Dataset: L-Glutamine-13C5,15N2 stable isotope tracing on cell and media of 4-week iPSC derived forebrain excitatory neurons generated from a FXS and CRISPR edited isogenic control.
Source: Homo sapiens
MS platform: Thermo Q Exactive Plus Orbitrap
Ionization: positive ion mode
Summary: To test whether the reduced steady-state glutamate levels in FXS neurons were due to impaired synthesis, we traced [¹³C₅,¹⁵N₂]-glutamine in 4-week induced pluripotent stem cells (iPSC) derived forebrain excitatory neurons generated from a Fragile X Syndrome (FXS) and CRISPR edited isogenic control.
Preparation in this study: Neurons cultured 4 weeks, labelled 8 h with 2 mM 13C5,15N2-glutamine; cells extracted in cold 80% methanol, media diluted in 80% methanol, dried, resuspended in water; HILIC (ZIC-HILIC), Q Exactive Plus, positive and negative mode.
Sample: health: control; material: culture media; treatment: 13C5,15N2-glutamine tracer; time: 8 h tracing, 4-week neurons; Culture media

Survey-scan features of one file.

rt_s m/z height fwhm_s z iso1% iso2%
4 168.069 1.6e6 6 - - -
9 88.076 2.7e6 10 - - -
20 123.056 1.4e6 12 - - -
28 123.056 1.5e6 10 - - -
28 171.113 1.4e6 26 - - -
35 88.076 3.1e6 16 - - -
36 171.113 1.4e6 13 - - -
44 116.071 1.9e6 28 - - -
44 114.067 1.1e6 32 - - -
48 74.097 2.4e6 7 - - -
55 171.113 1.6e6 12 - - -
55 114.092 8.8e5 25 - - -
58 88.076 3.5e6 12 - - -
64 237.196 8.1e5 54 1 16 -
66 74.097 2.9e6 10 - - -
77 114.067 1.1e6 25 - - -
80 88.076 3.5e6 22 - - -
107 116.144 1.2e6 48 - - -
114 812.544 9.4e5 9 1 45 -
114 627.535 8.1e5 10 1 44 -
114 840.575 8.0e5 9 1 53 -
117 663.454 3.3e6 10 1 48 13
117 768.554 2.3e6 24 1 43 -
117 680.480 2.0e6 10 1 46 10
117 752.558 1.4e6 27 1 49 -
117 750.543 1.1e6 19 1 42 -
117 724.528 9.8e5 16 1 53 -
117 770.568 9.3e5 30 1 47 -
117 766.538 8.7e5 14 1 44 -
118 782.569 5.8e6 19 1 48 -
118 810.600 4.9e6 20 1 49 -
118 808.585 3.4e6 19 1 48 -
118 780.553 1.6e6 19 1 50 -
118 813.619 1.3e6 23 - - -
118 744.553 8.8e5 27 - - -
120 784.584 5.9e6 20 1 44 -
121 758.569 1.5e7 19 1 47 -
121 730.538 1.0e7 17 1 44 -
121 756.553 4.0e6 17 1 45 -
121 728.522 1.5e6 17 1 45 -
